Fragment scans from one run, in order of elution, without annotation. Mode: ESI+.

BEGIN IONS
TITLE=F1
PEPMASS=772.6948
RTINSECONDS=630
772.695 999
770.230 6
404.204 7
369.356 5
344.195 24
343.196 40
184.073 20
100.113 300
83.088 19
55.058 9
END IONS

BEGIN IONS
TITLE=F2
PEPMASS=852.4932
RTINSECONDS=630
835.763 29
607.559 21
606.551 21
581.541 17
580.536 20
579.525 965
578.522 999
577.518 330
553.509 522
552.506 616
551.502 256
550.488 54
549.486 16
239.236 14
END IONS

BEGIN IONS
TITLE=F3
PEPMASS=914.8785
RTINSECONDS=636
897.787 253
896.877 999
652.665 31
641.550 70
634.648 152
632.635 192
630.619 257
629.555 46
627.533 208
617.549 363
615.534 525
614.627 179
613.519 244
605.550 102
603.535 141
601.517 505
599.506 29
593.549 703
591.535 204
575.500 31
573.492 28
341.305 40
339.291 33
327.289 43
287.239 75
269.227 47
264.269 145
203.178 38
END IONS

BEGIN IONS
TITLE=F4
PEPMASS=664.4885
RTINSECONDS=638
647.551 67
647.533 13
647.433 11
647.395 30
629.544 65
608.427 11
608.407 29
552.332 63
496.263 51
495.269 21
371.253 11
370.374 17
369.350 999
367.334 26
287.271 13
273.252 12
233.221 14
217.195 11
175.149 15
161.131 32
149.134 23
147.117 17
135.120 17
END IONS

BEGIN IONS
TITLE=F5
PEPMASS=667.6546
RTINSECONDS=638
650.596 15
370.355 999
369.351 807
369.177 11
288.277 16
287.274 19
273.258 12
260.246 14
259.242 19
257.226 17
247.242 14
244.214 21
243.211 30
234.230 12
233.226 20
229.195 13
219.211 12
217.195 11
215.179 16
203.180 17
189.164 16
175.148 24
162.136 16
161.132 44
149.132 17
148.120 13
147.117 38
135.117 27
END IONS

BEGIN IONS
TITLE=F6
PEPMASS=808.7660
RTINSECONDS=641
808.766 999
791.756 118
791.699 54
791.664 30
773.638 33
773.598 37
749.503 108
748.562 850
747.570 55
647.635 37
625.519 105
591.584 45
563.540 262
551.503 85
549.489 112
537.523 407
535.506 612
523.478 54
521.455 58
509.494 166
380.214 37
379.217 42
370.355 73
369.350 113
320.195 55
319.196 92
184.073 437
88.113 34
END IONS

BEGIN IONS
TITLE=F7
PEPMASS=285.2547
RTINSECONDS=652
285.255 999
243.133 222
229.199 81
203.193 25
201.163 189
201.123 51
189.170 49
181.015 392
165.006 194
161.135 68
149.125 44
135.121 103
121.104 176
89.119 109
88.116 146
85.084 16
81.070 24
69.072 30
55.059 53
END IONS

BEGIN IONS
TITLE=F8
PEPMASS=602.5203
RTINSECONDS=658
602.516 999
600.593 12
501.283 5
252.276 8
252.266 27
88.112 494
88.074 34
67.059 8
END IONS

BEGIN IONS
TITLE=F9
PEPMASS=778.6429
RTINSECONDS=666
776.166 17
761.630 139
760.654 23
743.621 999
731.588 26
725.610 117
719.464 14
713.586 45
701.588 16
701.561 23
605.564 17
491.336 41
489.328 38
473.329 346
461.297 47
431.281 18
397.385 14
369.358 36
321.201 15
237.041 32
235.024 14
221.048 203
209.011 19
193.018 43
164.984 17
116.143 160
102.128 18
100.113 35
END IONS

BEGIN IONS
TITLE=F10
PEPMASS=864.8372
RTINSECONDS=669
864.827 999
847.813 140
847.758 7
847.727 12
847.635 10
829.702 9
806.565 19
787.659 11
782.571 31
777.608 7
745.613 7
675.670 13
647.653 10
647.628 19
619.597 25
605.551 21
593.589 54
593.557 9
591.569 659
579.539 23
577.520 159
565.552 549
563.542 135
551.507 11
549.494 8
537.521 10
END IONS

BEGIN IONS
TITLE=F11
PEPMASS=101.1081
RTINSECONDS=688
101.111 999
84.090 254
83.088 18
60.085 8
60.047 40
59.063 307
56.061 209
55.057 175
54.045 8
END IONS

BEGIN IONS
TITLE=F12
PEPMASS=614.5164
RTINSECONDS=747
614.516 999
597.456 31
597.390 38
579.531 18
579.375 95
567.348 6
563.339 95
551.306 10
549.331 14
521.258 7
489.064 14
309.083 6
309.046 18
295.031 24
281.014 62
267.000 16
252.983 9
177.110 6
133.084 6
100.112 194
83.087 9
END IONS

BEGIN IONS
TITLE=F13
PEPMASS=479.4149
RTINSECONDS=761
413.265 10
89.116 225
88.113 999
88.077 29
END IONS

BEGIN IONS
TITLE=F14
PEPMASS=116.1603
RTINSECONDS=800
88.113 29
86.098 18
74.099 999
72.083 134
60.084 10
58.068 165
END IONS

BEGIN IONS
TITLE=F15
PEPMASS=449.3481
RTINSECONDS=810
431.158 14
419.317 19
414.308 24
408.237 13
407.240 30
389.204 25
389.101 26
389.053 13
389.014 33
388.909 39
379.937 13
368.341 13
367.274 16
367.219 13
367.142 13
366.190 30
366.174 16
365.140 16
362.216 21
350.344 142
350.174 16
284.909 25
283.111 14
264.147 14
102.129 26
88.116 28
84.084 17
59.063 999
END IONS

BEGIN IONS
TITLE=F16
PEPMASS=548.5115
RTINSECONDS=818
548.504 982
531.477 148
513.411 16
489.246 21
475.414 999
419.352 803
219.174 26
205.123 34
167.070 218
163.111 64
149.059 392
121.066 12
107.049 159
102.129 16
88.114 26
END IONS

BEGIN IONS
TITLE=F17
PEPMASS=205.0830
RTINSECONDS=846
188.099 38
188.088 26
187.994 733
186.992 560
170.967 999
170.094 77
170.082 24
169.967 883
164.033 48
163.969 756
149.020 83
146.910 34
146.076 30
145.964 60
145.052 157
128.956 469
127.956 590
124.081 86
122.941 241
119.979 156
118.087 71
111.955 39
103.005 79
88.115 29
85.946 66
84.996 117
78.954 69
63.932 97
END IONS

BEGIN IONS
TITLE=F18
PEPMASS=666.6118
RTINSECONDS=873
666.615 468
649.559 20
631.540 52
369.352 999
243.208 18
229.195 11
189.161 11
175.147 13
161.132 29
147.116 19
135.116 12
END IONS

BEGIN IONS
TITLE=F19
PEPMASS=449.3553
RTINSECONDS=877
389.025 30
366.217 30
366.184 19
362.217 13
350.341 140
102.129 15
88.114 24
84.082 13
59.063 999
END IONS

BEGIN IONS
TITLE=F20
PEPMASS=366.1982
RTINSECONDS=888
366.201 392
349.254 11
331.258 32
324.190 25
314.923 10
283.172 12
283.138 20
282.180 34
279.177 17
279.093 999
265.161 12
263.017 16
223.107 65
201.047 93
181.061 25
139.019 13
127.088 12
100.114 12
88.113 567
88.076 13
84.082 12
END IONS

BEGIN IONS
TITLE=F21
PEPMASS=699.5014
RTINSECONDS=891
699.492 999
601.517 230
579.534 179
120.967 6
END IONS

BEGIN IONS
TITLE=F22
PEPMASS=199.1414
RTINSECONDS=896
199.144 999
181.115 31
181.012 14
180.978 68
158.012 281
157.974 353
157.951 24
157.133 35
157.097 222
139.086 21
138.968 28
129.104 41
121.965 15
116.949 71
115.051 41
114.030 19
98.976 318
98.963 88
97.991 35
88.114 20
87.058 16
84.081 23
80.949 25
74.098 33
72.047 14
58.066 14
57.937 29
54.989 27
END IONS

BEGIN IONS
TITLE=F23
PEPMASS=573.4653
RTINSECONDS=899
573.466 999
538.329 15
513.174 30
453.182 19
415.272 8
261.103 6
183.150 7
59.063 181
END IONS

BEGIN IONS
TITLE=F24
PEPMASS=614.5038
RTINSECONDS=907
597.468 48
597.448 73
597.389 166
579.543 69
579.376 349
563.345 327
551.297 55
549.320 65
309.045 88
295.032 80
281.015 257
266.998 61
252.985 58
100.113 999
83.087 58
END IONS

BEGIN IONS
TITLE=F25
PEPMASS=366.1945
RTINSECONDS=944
366.200 393
349.251 15
348.984 11
331.954 15
331.252 34
324.196 33
314.928 14
296.913 11
283.179 19
282.182 34
279.177 15
279.094 999
265.129 21
263.020 14
261.999 12
223.109 52
201.046 105
181.064 18
139.017 12
88.113 510
88.076 15
84.082 14
END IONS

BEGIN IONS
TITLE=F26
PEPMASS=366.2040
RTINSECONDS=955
366.200 291
349.274 16
349.217 14
348.981 11
331.959 12
324.178 16
314.925 13
305.979 11
305.938 16
296.917 15
283.178 12
283.159 15
282.184 27
279.093 999
265.127 19
263.018 12
223.108 60
201.046 116
181.056 11
102.127 12
100.113 13
88.113 521
84.081 12
END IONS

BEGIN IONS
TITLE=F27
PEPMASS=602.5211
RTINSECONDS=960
602.514 999
525.223 20
88.113 342
88.077 60
END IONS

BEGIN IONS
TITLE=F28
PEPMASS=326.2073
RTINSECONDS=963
326.208 325
309.280 32
309.227 230
309.166 31
291.202 28
284.200 37
267.140 52
267.108 28
266.026 49
265.988 98
265.957 70
243.181 29
242.188 37
239.162 31
239.143 95
225.124 58
197.092 38
183.111 33
181.016 63
165.004 32
127.086 34
107.967 32
102.129 27
100.112 48
89.117 59
88.113 999
88.077 50
59.053 34
END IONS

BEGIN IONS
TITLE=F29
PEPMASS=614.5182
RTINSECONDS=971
614.517 999
597.458 15
597.391 18
596.401 6
579.540 8
579.375 87
563.345 70
549.318 13
309.047 13
295.031 17
281.014 53
267.000 14
252.981 10
100.113 204
83.088 14
END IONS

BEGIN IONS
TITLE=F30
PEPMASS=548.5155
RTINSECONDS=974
531.476 140
513.413 18
489.250 26
488.279 23
475.414 999
465.241 19
419.352 849
219.173 20
205.120 27
167.070 230
163.112 56
149.060 388
121.065 12
107.050 174
88.113 23
END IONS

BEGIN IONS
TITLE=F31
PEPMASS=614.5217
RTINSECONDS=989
614.516 999
597.461 26
597.387 27
579.537 14
579.372 86
563.345 59
551.321 6
549.332 15
415.264 6
309.047 11
295.031 15
281.015 58
266.999 23
252.984 10
100.113 202
83.088 11
END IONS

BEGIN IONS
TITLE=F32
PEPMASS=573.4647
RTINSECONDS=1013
573.465 999
538.323 6
513.240 14
513.189 46
490.266 6
453.196 11
453.179 12
437.215 35
356.293 7
261.113 14
253.983 20
100.116 5
59.063 219
END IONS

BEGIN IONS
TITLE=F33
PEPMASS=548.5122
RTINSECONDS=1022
548.504 963
531.476 160
489.251 27
475.413 999
419.352 872
219.175 25
205.122 33
167.070 237
163.111 48
149.059 377
121.066 13
107.049 156
102.130 24
88.114 25
END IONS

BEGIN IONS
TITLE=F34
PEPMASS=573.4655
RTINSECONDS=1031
573.466 999
538.327 8
515.195 5
513.195 11
513.182 12
490.270 10
453.193 35
261.104 10
59.063 215
END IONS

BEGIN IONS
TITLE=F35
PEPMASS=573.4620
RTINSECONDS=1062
573.468 999
513.224 7
513.177 22
455.222 7
453.183 11
59.063 205
END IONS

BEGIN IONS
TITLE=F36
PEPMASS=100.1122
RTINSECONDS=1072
100.114 601
83.088 690
55.058 999
53.042 43
END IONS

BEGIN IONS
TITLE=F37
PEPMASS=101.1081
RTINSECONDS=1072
101.110 999
84.090 256
83.088 18
60.056 8
59.063 247
56.060 215
55.057 125
54.046 10
END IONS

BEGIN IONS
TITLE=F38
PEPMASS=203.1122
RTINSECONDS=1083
203.112 293
186.105 47
173.111 90
162.032 11
162.001 33
161.971 47
161.092 51
161.070 43
158.115 43
146.104 10
143.056 992
143.018 201
142.972 41
128.062 29
125.043 67
125.027 38
123.085 38
119.021 137
111.006 105
102.966 61
102.090 26
101.950 68
101.056 26
101.008 875
98.099 25
82.999 999
59.064 33
END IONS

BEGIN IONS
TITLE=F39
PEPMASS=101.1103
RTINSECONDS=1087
101.111 999
84.090 329
83.087 29
60.060 6
60.046 10
59.063 271
56.061 243
55.057 145
54.043 5
END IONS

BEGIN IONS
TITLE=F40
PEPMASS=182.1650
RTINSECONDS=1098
182.164 999
165.138 36
141.003 34
101.111 114
99.980 85
99.096 169
98.974 271
88.113 13
84.089 91
84.079 26
59.064 11
END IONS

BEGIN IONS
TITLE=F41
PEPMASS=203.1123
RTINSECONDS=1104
203.112 428
188.129 30
186.117 24
185.081 21
174.129 23
173.103 34
168.113 17
162.008 50
161.092 39
161.070 50
146.073 33
144.059 21
143.055 926
143.018 205
142.975 34
128.953 19
125.025 39
111.002 35
102.966 16
102.954 18
102.094 46
101.971 23
101.952 57
101.009 764
98.978 24
83.999 38
82.999 999
59.061 17
END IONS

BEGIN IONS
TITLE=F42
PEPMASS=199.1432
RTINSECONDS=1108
199.145 999
181.018 135
180.981 96
158.014 327
157.977 578
157.120 36
157.099 221
155.118 24
140.003 113
139.002 11
138.969 22
138.958 11
129.098 87
116.950 51
115.053 77
115.017 41
113.988 56
98.976 735
98.962 102
97.988 66
96.992 19
87.057 44
84.081 26
74.098 45
74.024 37
72.962 24
72.049 24
54.990 92
END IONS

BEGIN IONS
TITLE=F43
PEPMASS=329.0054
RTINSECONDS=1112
329.005 902
312.178 16
312.151 28
312.114 35
294.211 15
287.200 30
287.158 49
270.142 70
269.115 29
269.087 26
268.998 29
268.965 18
252.997 411
251.002 265
242.150 35
228.136 47
211.067 16
186.108 30
176.991 148
174.992 403
162.926 28
157.098 25
101.110 31
100.114 49
98.985 999
88.117 27
80.974 26
59.065 35
END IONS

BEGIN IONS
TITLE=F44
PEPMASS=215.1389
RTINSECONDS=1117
198.131 519
197.131 118
196.941 299
174.009 97
173.128 999
173.095 263
172.943 187
156.948 61
156.084 100
156.007 67
155.081 111
154.977 743
154.932 790
152.929 85
131.962 133
131.082 445
128.091 153
127.084 155
114.038 126
113.951 806
113.035 137
112.922 536
98.975 163
89.036 165
85.042 94
84.082 69
69.965 74
59.062 72
END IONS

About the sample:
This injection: run type: pooled QC; method: reversed-phase LC-MS, positive mode, QTOF
Project: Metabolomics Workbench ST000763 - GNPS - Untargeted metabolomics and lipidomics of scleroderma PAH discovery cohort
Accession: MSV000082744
